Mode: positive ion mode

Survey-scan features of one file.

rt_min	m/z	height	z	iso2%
1.04	141.959	3.4e1	-	-
1.04	138.056	2.6e1	-	-
1.04	591.968	1.0e1	-	-
1.06	141.030	2.9e1	-	-
1.06	101.043	1.5e1	-	-
1.09	111.028	1.9e1	-	-
1.11	134.047	3.4e1	-	-
1.12	101.028	2.3e1	-	-
1.12	118.085	5.9e1	-	-
1.13	460.158	8.1e0	-	-
1.14	530.126	1.0e1	-	-
1.15	113.971	1.5e1	-	-
1.15	189.043	1.4e1	-	-
1.16	185.006	2.0e1	-	-
1.16	158.974	1.6e1	-	-
1.16	451.965	5.1e0	-	-
1.17	128.953	1.2e1	-	-
1.18	148.063	7.8e1	-	-
1.18	111.030	2.0e1	-	-
1.18	462.941	9.1e0	-	-
1.18	215.011	5.2e1	-	-
1.18	102.064	7.7e0	-	-
1.18	489.259	5.1e0	-	-
1.20	491.196	6.1e0	-	-
1.21	138.055	1.2e1	-	-
1.23	433.050	1.0e1	-	-
1.25	139.979	5.2e0	-	-
1.26	203.050	1.1e1	-	-
1.27	396.035	5.5e1	-	-
1.27	159.961	5.1e0	-	-
1.28	127.036	1.7e1	-	-
1.29	116.031	4.1e0	-	-
1.30	146.094	9.3e1	-	-
1.30	261.053	3.5e1	-	-
1.30	139.015	1.0e1	-	-
1.31	161.095	9.4e1	-	-
1.31	158.965	5.1e1	-	-
1.32	159.957	9.3e0	-	-
1.33	130.972	2.1e1	-	-
1.33	113.971	1.7e1	-	-
1.34	231.001	1.1e1	-	-
1.34	141.019	8.2e0	-	-
1.34	141.964	7.9e1	-	-
1.34	512.121	1.0e1	-	-
1.35	111.031	2.3e1	-	-
1.35	202.955	1.4e1	-	-
1.35	104.116	5.1e0	-	-
1.36	125.022	1.6e1	-	-
1.36	134.048	1.1e1	-	-
1.37	242.991	9.4e1	-	-
1.37	433.036	8.1e0	-	-
1.37	314.937	6.1e0	-	-
1.38	113.027	2.4e1	-	-
1.38	143.963	1.4e1	-	-
1.39	408.020	6.1e0	-	-
1.40	142.963	1.3e1	-	-
1.40	438.030	8.1e0	-	-
1.41	275.998	1.5e1	-	-
1.42	119.051	5.1e0	-	-
1.44	133.037	3.5e1	-	-
1.47	141.026	4.7e1	-	-
1.47	213.963	1.0e1	-	-
1.48	113.028	8.1e1	-	-
1.49	113.025	9.0e1	-	-
1.49	222.057	4.4e1	-	-
1.49	148.062	3.6e1	-	-
1.50	440.982	9.1e1	-	-
1.50	101.049	1.1e1	-	-
1.51	175.028	7.5e1	-	-
1.53	128.953	2.1e1	-	-
1.54	130.967	3.5e1	-	-
1.57	256.129	1.8e1	-	-
1.58	114.970	1.2e1	-	-
1.59	158.964	7.5e1	-	-
1.59	291.932	1.3e1	-	-
1.59	117.943	9.1e0	-	-
1.63	139.967	8.1e0	-	-
1.63	160.108	5.9e0	-	-
1.63	338.095	5.1e0	-	-
1.65	121.067	2.7e1	-	-
1.66	147.041	1.6e1	-	-
1.67	143.953	1.9e1	-	-
1.67	643.209	1.0e1	-	-
1.68	101.048	1.2e1	-	-
1.69	166.060	3.7e1	-	-
1.70	396.038	1.1e1	-	-
1.71	142.982	7.8e0	-	-
1.76	130.973	5.4e1	-	-
1.77	143.959	1.9e1	-	-
1.77	139.018	1.8e1	-	-
1.77	276.992	4.1e0	-	-
1.78	127.035	7.1e0	-	-
1.78	111.044	8.5e0	-	-
1.79	141.959	9.4e1	-	-
1.80	159.956	1.1e1	-	-
1.82	130.968	4.2e1	-	-
1.82	155.010	8.1e0	-	-
1.82	129.014	6.1e0	-	-
1.83	102.094	8.1e0	-	-
1.83	130.964	4.0e1	-	-
